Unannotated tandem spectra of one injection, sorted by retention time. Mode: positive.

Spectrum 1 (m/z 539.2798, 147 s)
Vs [>50%] at m/z 281.136 283.148 479.249.
S [15-50%] at m/z 271.032 279.119 303.085 329.081 480.251 481.169 497.108.
M [4-15%] at m/z 161.055 167.040 167.072 207.070 271.115 280.125 297.086 346.149 371.102 479.175 521.120 523.246.

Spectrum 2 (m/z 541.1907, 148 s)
Vs [>50%] at m/z 283.149 541.194.
S [15-50%] at m/z 281.137 337.110 479.243 539.191.
M [4-15%] at m/z 172.064 177.110 181.048 187.038 214.992 240.064 252.011 267.159 282.137 323.145 327.127 345.120 347.152 354.097 489.259 500.307.

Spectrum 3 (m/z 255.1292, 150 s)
Vs [>50%] at m/z 195.098.
M [4-15%] at m/z 83.017 87.051 105.031 141.053 163.049 163.073 164.839 165.952 169.031 170.977 175.037 175.113 190.081 196.098 208.165 211.133 228.089 229.017 237.146 237.228 239.110.

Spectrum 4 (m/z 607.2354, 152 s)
Vs [>50%] at m/z 607.236.
S [15-50%] at m/z 605.217.
M [4-15%] at m/z 365.137 445.179.
W [<4%] at m/z 181.045 191.102 253.126 265.133 295.143 323.122 337.116 365.200 373.140 431.123 433.156 444.180 446.195 540.089 542.100 555.251 590.197 605.311.

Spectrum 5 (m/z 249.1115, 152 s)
Vs [>50%] at m/z 121.058 129.067 131.073 152.067 157.076 161.089 167.109 181.065 189.132 190.924 199.073 203.975 213.130 222.019.
S [15-50%] at m/z 204.076 213.111.

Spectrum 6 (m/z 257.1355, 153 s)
Vs [>50%] at m/z 257.137.
M [4-15%] at m/z 100.109 101.067 129.053 149.006 163.025 177.087 179.060 179.111 181.119 194.038 195.998 197.172 207.118 217.072 231.041 233.076 233.098 238.150 240.883 241.079 241.151.

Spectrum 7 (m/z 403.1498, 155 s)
Vs [>50%] at m/z 113.068.
S [15-50%] at m/z 267.080.
M [4-15%] at m/z 82.945 153.053 160.955 165.163 169.006 177.128 179.076 183.136 207.062 227.119 229.077 233.082 233.909 251.090 267.121 275.109 314.149 340.178 365.126 376.978.

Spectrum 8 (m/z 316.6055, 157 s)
Vs [>50%] at m/z 149.058.
S [15-50%] at m/z 249.113 305.091 314.106.
M [4-15%] at m/z 81.067 98.969 137.056 150.057 158.994 170.996 187.076 189.004 224.072 230.067 239.072 247.142 248.078 250.120 251.130 257.080 260.078 271.052.

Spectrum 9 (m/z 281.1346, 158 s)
Vs [>50%] at m/z 281.136.
S [15-50%] at m/z 123.038 181.044.
M [4-15%] at m/z 97.022 108.040 153.124 156.011 163.069 163.983 191.145 195.016 197.076 201.108 205.123 225.105 237.023 265.148 266.127 279.097.
W [<4%] at m/z 141.093 165.083 176.034.

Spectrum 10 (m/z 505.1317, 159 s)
Vs [>50%] at m/z 505.129.
S [15-50%] at m/z 267.152.
M [4-15%] at m/z 177.152 181.045 181.089 209.151 213.184 233.072 251.124 261.108 265.104 265.134 281.133 294.107 303.087 307.146 310.683 381.057 398.063 496.167 499.184 503.185.

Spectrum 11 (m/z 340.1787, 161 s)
Vs [>50%] at m/z 340.179.
M [4-15%] at m/z 123.077 136.079 151.191 163.076 181.048 187.072 215.037 219.110 267.122 267.152 279.098 287.076 338.103 338.169.
W [<4%] at m/z 81.024 137.023 142.073 205.013 221.081 296.125 301.105.

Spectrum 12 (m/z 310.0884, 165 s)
Vs [>50%] at m/z 167.069 193.042 237.098 310.087.
S [15-50%] at m/z 153.092 173.060 180.981 181.039 183.997 209.077 229.113 235.092 237.035 247.074 248.087 249.000 259.116 264.136 279.065 289.002 293.069 293.147.

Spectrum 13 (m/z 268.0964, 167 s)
Vs [>50%] at m/z 107.046 219.048 223.055 249.112 249.140 268.092.
S [15-50%] at m/z 85.023 100.941 120.077 149.053 158.085 158.999 167.102 174.967 185.044 187.068 193.026 209.084 212.983 222.123 223.006 259.101.

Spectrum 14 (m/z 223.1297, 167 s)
Vs [>50%] at m/z 223.131.
M [4-15%] at m/z 99.039 135.079 153.058 184.075 200.105.
W [<4%] at m/z 85.062 91.048 94.056 99.077 111.041 137.049 141.966 149.059 154.120 156.093 159.974 186.068 202.017 205.161 207.136.

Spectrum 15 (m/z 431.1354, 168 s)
Vs [>50%] at m/z 261.042 431.137.
S [15-50%] at m/z 243.033 412.116 413.124 429.153.
M [4-15%] at m/z 225.017 232.070 259.047 262.043 263.042 279.054 414.127.
W [<4%] at m/z 228.020 244.033 246.095 268.092 278.047 280.051 281.051 370.119 411.126.

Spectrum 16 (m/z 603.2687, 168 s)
Vs [>50%] at m/z 415.164.
S [15-50%] at m/z 416.168.
M [4-15%] at m/z 227.057 245.069 263.080 417.165.
W [<4%] at m/z 209.048 433.174.

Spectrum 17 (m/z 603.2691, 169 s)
Vs [>50%] at m/z 415.164.
S [15-50%] at m/z 416.167.
M [4-15%] at m/z 227.057 245.070 263.080.
W [<4%] at m/z 417.171 419.159 433.174.

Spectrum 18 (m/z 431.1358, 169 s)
Vs [>50%] at m/z 261.041 428.734 431.133.
S [15-50%] at m/z 243.028 279.050 412.114 413.124 428.234 429.154.
M [4-15%] at m/z 187.003 225.022 232.072 234.080 244.034 262.043 265.141 343.238 353.101 356.127 393.274 417.174 429.233.

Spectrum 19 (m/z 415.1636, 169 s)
Vs [>50%] at m/z 263.080 415.164.
S [15-50%] at m/z 89.055 133.083 166.094 227.059 245.068.
M [4-15%] at m/z 144.079 177.109 188.100 189.107 220.034 220.064 225.107 243.152 253.109 264.080 336.692 395.241 406.245 408.008 413.208.

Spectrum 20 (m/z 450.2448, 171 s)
Vs [>50%] at m/z 450.243.
M [4-15%] at m/z 133.081 166.091 447.248.
W [<4%] at m/z 89.055 125.087 137.081 149.063 177.120 188.101 245.061 265.159 276.157 281.052 299.035 303.057 324.057 327.137 424.045 424.203 435.249 447.755.

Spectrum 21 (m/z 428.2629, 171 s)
Vs [>50%] at m/z 133.082.
S [15-50%] at m/z 89.056 146.089 155.095 177.111 331.132.
M [4-15%] at m/z 102.063 111.069 115.048 142.091 143.104 161.112 163.109 223.078 309.199 369.776 377.145 387.888 390.134 396.174 404.124 426.249.

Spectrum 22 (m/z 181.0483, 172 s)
Vs [>50%] at m/z 181.048.
M [4-15%] at m/z 76.039 121.093 125.060 131.975 137.093 141.958 147.064 151.051 158.056 168.074 171.077 177.979.

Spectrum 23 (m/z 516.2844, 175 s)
Vs [>50%] at m/z 516.284.
M [4-15%] at m/z 166.088 513.274.
W [<4%] at m/z 87.023 89.054 133.082 144.077 175.092 188.104 209.154 210.115 210.161 211.173 301.094 305.099 393.220 402.076 505.285 505.795 513.794 514.268 514.302.

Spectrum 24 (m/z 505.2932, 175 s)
Vs [>50%] at m/z 133.082.
S [15-50%] at m/z 89.054 144.076 166.087 177.112 188.101 210.117.
M [4-15%] at m/z 117.091 134.088 135.092 137.058 153.098 170.066 183.082 221.139 232.129 241.129 244.093 337.107 352.067 356.180 502.292.

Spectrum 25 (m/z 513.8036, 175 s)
Vs [>50%] at m/z 133.081 144.076 209.154 505.304.
S [15-50%] at m/z 110.060 177.108 193.157 210.111 210.157 211.170 221.138 232.132 276.155 301.082 301.986 453.241 465.680 502.813 505.794 511.241 512.017 512.262.

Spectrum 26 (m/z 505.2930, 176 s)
Vs [>50%] at m/z 295.049 313.061.
S [15-50%] at m/z 267.055 285.064 296.053 317.067 459.132.
M [4-15%] at m/z 89.055 160.987 166.091 177.110 179.002 188.103 197.013 215.023 233.076 265.024 293.095 293.135 314.057 316.039 460.136.

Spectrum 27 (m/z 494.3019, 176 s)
Vs [>50%] at m/z 267.053 303.031 459.132.
S [15-50%] at m/z 133.084 233.077 285.023 285.062 301.093 311.079.
M [4-15%] at m/z 155.097 160.990 177.113 179.003 197.009 215.017 249.043 287.067 304.043 305.026 319.107 460.138 491.247.

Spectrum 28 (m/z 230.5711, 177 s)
Vs [>50%] at m/z 105.029.
S [15-50%] at m/z 149.057 160.989 179.000 197.011 207.052 215.021.
M [4-15%] at m/z 106.033 145.015 150.062 163.026 181.036 225.064.
W [<4%] at m/z 184.002 198.013 201.005 208.057 216.021.

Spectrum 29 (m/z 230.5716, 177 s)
Vs [>50%] at m/z 105.030.
S [15-50%] at m/z 149.058 160.989 163.024 178.999 197.011 207.053 215.020.
M [4-15%] at m/z 106.035 107.034 145.012 150.062 180.001 181.036 225.064.
W [<4%] at m/z 151.085 183.044 184.002 198.036 216.025 227.072 229.061.

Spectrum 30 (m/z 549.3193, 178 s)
Vs [>50%] at m/z 337.105.
S [15-50%] at m/z 233.073 338.107.
M [4-15%] at m/z 133.085 166.089 177.110 188.100 321.121 335.183 337.164 339.146.
W [<4%] at m/z 89.053 181.044 191.072 237.092 283.025 289.141 301.093 309.205 340.095 502.121 541.787.

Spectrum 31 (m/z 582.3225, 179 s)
Vs [>50%] at m/z 582.324.
M [4-15%] at m/z 89.058 124.075 133.083 177.107 199.124 571.333 579.306 579.351 579.845 580.348.
W [<4%] at m/z 117.049 166.088 267.157 323.019 337.106 338.796 406.954 419.152 422.169 522.293 580.281.

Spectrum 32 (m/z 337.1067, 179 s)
Vs [>50%] at m/z 335.184 337.105.
M [4-15%] at m/z 181.050 335.128.
W [<4%] at m/z 138.061 142.006 172.103 194.118 207.131 221.080 222.063 224.082 231.079 239.039 245.019 268.135 278.203 290.176 297.004 297.095 305.170 317.062.

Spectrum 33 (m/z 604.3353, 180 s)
Vs [>50%] at m/z 604.336.
M [4-15%] at m/z 166.086 601.328 601.856 602.359.
W [<4%] at m/z 89.054 131.067 133.073 210.119 254.137 335.182 365.136 365.160 391.166 462.096 480.276 487.039 541.567 593.340 593.374 593.841 594.857.

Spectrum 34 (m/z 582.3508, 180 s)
Vs [>50%] at m/z 89.054 133.084 177.111.
S [15-50%] at m/z 80.051 87.039 221.134 265.164 267.149 337.097 358.135 369.739 508.700 580.177.
M [4-15%] at m/z 84.043 146.090 156.110 243.151 287.682 303.113 307.179 338.090 361.183.

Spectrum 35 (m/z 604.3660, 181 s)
Vs [>50%] at m/z 89.055 133.085 177.111 199.123.
S [15-50%] at m/z 124.079 146.091 155.096 221.139 265.166 277.101 278.117 304.131 331.209 365.136 366.166 377.120 391.142 400.173 573.295 599.365 601.323 602.359.

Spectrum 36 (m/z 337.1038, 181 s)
Vs [>50%] at m/z 337.105.
S [15-50%] at m/z 335.184.
W [<4%] at m/z 125.096 145.086 177.003 181.121 203.106 214.106 250.183 253.162 260.863 261.081 267.065 267.158 269.990 279.164 287.957 290.188 291.130 292.122 292.190 329.020.

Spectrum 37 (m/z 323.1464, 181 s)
Vs [>50%] at m/z 323.148.
M [4-15%] at m/z 133.061 152.983 184.064 195.109 201.003 206.996 211.963 223.087 231.054 234.095 234.152 247.105 251.164 265.883 267.051 275.101 275.155 289.126 307.185 308.209 321.171.

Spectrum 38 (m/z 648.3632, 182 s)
Vs [>50%] at m/z 648.366.
M [4-15%] at m/z 97.062 145.096 177.112 221.139 251.148 277.105 337.106 645.890.
W [<4%] at m/z 166.082 269.835 276.131 283.175 288.170 319.205 335.184 351.040 365.137 367.063 497.292 633.218 645.346.

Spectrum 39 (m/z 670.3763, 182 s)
Vs [>50%] at m/z 670.374.
M [4-15%] at m/z 659.386 667.898 668.396.
W [<4%] at m/z 121.107 133.082 144.073 157.098 205.143 284.170 297.841 309.196 335.226 353.187 404.237 454.124 524.644 567.324 607.222 634.311 636.096 667.367.

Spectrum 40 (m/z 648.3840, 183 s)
Vs [>50%] at m/z 177.109 337.109.
S [15-50%] at m/z 101.063 116.053 127.039 144.070 153.054 168.106 209.148 243.148 245.166 276.158 287.186 328.195 335.195 338.111 343.083 365.912 443.185 503.221 577.130 615.353.

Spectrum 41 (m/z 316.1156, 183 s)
Vs [>50%] at m/z 149.058 316.115.
S [15-50%] at m/z 233.078.
M [4-15%] at m/z 150.063 197.095 245.164 250.277 250.916 260.101 279.157 283.079 283.292 293.049.
W [<4%] at m/z 93.065 109.103 153.037 171.063 189.138 235.021 235.125 275.034 281.020.

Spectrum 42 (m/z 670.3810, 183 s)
Vs [>50%] at m/z 670.376.
S [15-50%] at m/z 89.056 133.083 177.108 199.126.
M [4-15%] at m/z 131.061 144.077 151.068 243.154 273.172 325.194 360.201 381.143 439.272 444.494 479.292 529.982 570.496 601.463 623.702 667.884 668.399.

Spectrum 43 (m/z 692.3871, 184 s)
Vs [>50%] at m/z 692.389.
M [4-15%] at m/z 83.044 89.055 177.114 195.099 221.125 237.146 273.146 279.185 317.196 335.182 343.085 393.080 456.111 491.731 539.833 585.682 622.029 659.858 667.014 689.327 689.913.

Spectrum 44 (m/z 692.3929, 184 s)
Vs [>50%] at m/z 692.391.
S [15-50%] at m/z 89.054 177.109 254.136.
M [4-15%] at m/z 150.091 166.086 188.105 255.052 286.161 287.185 333.225 351.171 369.232 379.172 390.261 444.427 453.901 534.364 573.056 657.428 665.126 690.448.

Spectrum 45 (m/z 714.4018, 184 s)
Vs [>50%] at m/z 714.399.
S [15-50%] at m/z 711.403.
M [4-15%] at m/z 79.052 89.056 143.068 147.112 235.109 276.083 293.125 303.840 331.198 365.217 371.156 407.231 451.765 536.432 579.631 598.143 617.064 684.920 690.582 711.912.

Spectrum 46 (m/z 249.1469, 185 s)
Vs [>50%] at m/z 249.145.
S [15-50%] at m/z 107.044.
M [4-15%] at m/z 123.064 129.049 133.059 152.112 180.998 181.102 191.101 205.024 206.098 207.070 209.947 223.006 231.162 237.106 247.072.

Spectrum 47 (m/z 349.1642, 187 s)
Vs [>50%] at m/z 349.166.
S [15-50%] at m/z 211.136 347.180.
M [4-15%] at m/z 135.113 138.082 151.090 167.073 173.142 176.116 195.011 200.091 203.143 212.088 248.039 259.105 265.095 269.068 323.065 331.160 333.166 333.202 345.132.

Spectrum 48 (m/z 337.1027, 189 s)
Vs [>50%] at m/z 337.105.
S [15-50%] at m/z 335.182.
W [<4%] at m/z 110.067 138.088 147.116 152.045 205.085 207.138 209.047 209.119 213.078 230.016 230.126 238.831 245.030 266.025 267.049 268.034 280.061 294.089 294.851 318.210.

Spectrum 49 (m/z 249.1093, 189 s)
Vs [>50%] at m/z 249.112.
M [4-15%] at m/z 165.045 226.956.
W [<4%] at m/z 84.952 121.101 135.117 137.092 151.076 163.027 166.957 169.052 169.118 188.110 189.086 192.075 202.003 216.076 221.063 222.019 234.948 239.073 247.129.

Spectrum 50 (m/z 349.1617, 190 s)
Vs [>50%] at m/z 349.165.
M [4-15%] at m/z 233.043 261.109 289.070 347.154.
W [<4%] at m/z 81.065 148.121 199.128 257.004 257.189 258.105 269.163 285.193 287.056 306.185 308.745 311.183 312.996 317.207 325.025 328.071 329.204.

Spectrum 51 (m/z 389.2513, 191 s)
Vs [>50%] at m/z 389.253.
S [15-50%] at m/z 387.202.
M [4-15%] at m/z 85.061 107.038 140.110 157.078 162.819 163.078 165.126 197.161 230.166 233.193 277.093 278.109 285.140 286.965 293.099 313.053 317.254 339.672 373.201 387.243.

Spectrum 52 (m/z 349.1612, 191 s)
Vs [>50%] at m/z 349.162.
M [4-15%] at m/z 137.093 177.007 187.092 201.015 211.010 211.042 218.134 221.117 227.140 235.105 235.171 259.977 261.072 281.031 284.029 321.125 322.100 332.201 336.089 347.147 347.178.

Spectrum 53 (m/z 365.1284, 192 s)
Vs [>50%] at m/z 284.129 363.178 363.217.
S [15-50%] at m/z 92.055 140.076 141.089 161.086 168.105 171.004 183.138 204.071 208.099 213.114 225.058 230.118 249.166 275.068 283.028 315.163 345.173 346.256 349.147.

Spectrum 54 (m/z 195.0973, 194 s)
Vs [>50%] at m/z 195.096.
M [4-15%] at m/z 109.061 109.953 137.057 140.951 150.092 153.945 164.981 166.044 173.022 179.105 184.088.

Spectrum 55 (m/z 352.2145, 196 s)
Vs [>50%] at m/z 352.216.
M [4-15%] at m/z 83.046 149.090 193.124 204.986 218.942 230.048 236.880 261.130 270.037 291.120 308.053 316.197 331.217 332.935 333.165 350.193.
W [<4%] at m/z 149.058 163.073 218.018 320.075 322.039.

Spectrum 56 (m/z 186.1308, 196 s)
Vs [>50%] at m/z 163.114.
S [15-50%] at m/z 163.936 181.124.
M [4-15%] at m/z 79.011 83.088 97.062 115.962 127.091 128.998 141.023 145.033 145.098 146.960 155.104 161.947 164.113 164.931 167.114 181.015 181.949.
W [<4%] at m/z 135.083 164.060.

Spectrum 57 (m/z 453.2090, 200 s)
Vs [>50%] at m/z 451.267 453.210.
S [15-50%] at m/z 261.114.
M [4-15%] at m/z 105.029 133.102 166.087 167.068 174.024 203.133 213.144 237.093 239.043 273.022 282.132 323.046 335.185 336.184 351.221 365.035 366.847 433.253 437.256.

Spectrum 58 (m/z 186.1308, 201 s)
Vs [>50%] at m/z 163.114.
S [15-50%] at m/z 75.021 127.093 145.103 181.125.
M [4-15%] at m/z 76.998 95.008 105.033 128.942 131.947 136.952 143.085 146.962 150.060 157.986 163.028 163.939 164.946 167.141 177.975 181.948 186.131.

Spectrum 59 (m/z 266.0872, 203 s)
Vs [>50%] at m/z 105.030.
S [15-50%] at m/z 163.074 200.984 235.004 253.014.
M [4-15%] at m/z 81.028 106.030 117.087 164.077 182.974 196.952 207.025 209.032 212.985 229.986 249.149 251.019 254.011 257.115 266.084.
W [<4%] at m/z 105.009 238.095.

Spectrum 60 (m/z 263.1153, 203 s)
Vs [>50%] at m/z 261.108.
S [15-50%] at m/z 263.115.

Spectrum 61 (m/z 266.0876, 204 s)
Vs [>50%] at m/z 105.030.
S [15-50%] at m/z 106.033 163.073 253.016.
M [4-15%] at m/z 117.063 146.969 164.076 182.975 194.975 198.986 200.983 212.986 234.093 235.005 249.118 249.148 254.024 255.012 266.086.
W [<4%] at m/z 77.032 148.989 233.091.

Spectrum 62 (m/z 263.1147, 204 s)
Vs [>50%] at m/z 261.110.
S [15-50%] at m/z 263.115.
W [<4%] at m/z 105.029 261.146.

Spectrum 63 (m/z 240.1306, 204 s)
Vs [>50%] at m/z 163.074.
S [15-50%] at m/z 105.029.
M [4-15%] at m/z 164.077.

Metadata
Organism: Homo sapiens
Acquired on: maXis
Sample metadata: clinical group: healthy; material: skin
Data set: DrugMetabolism
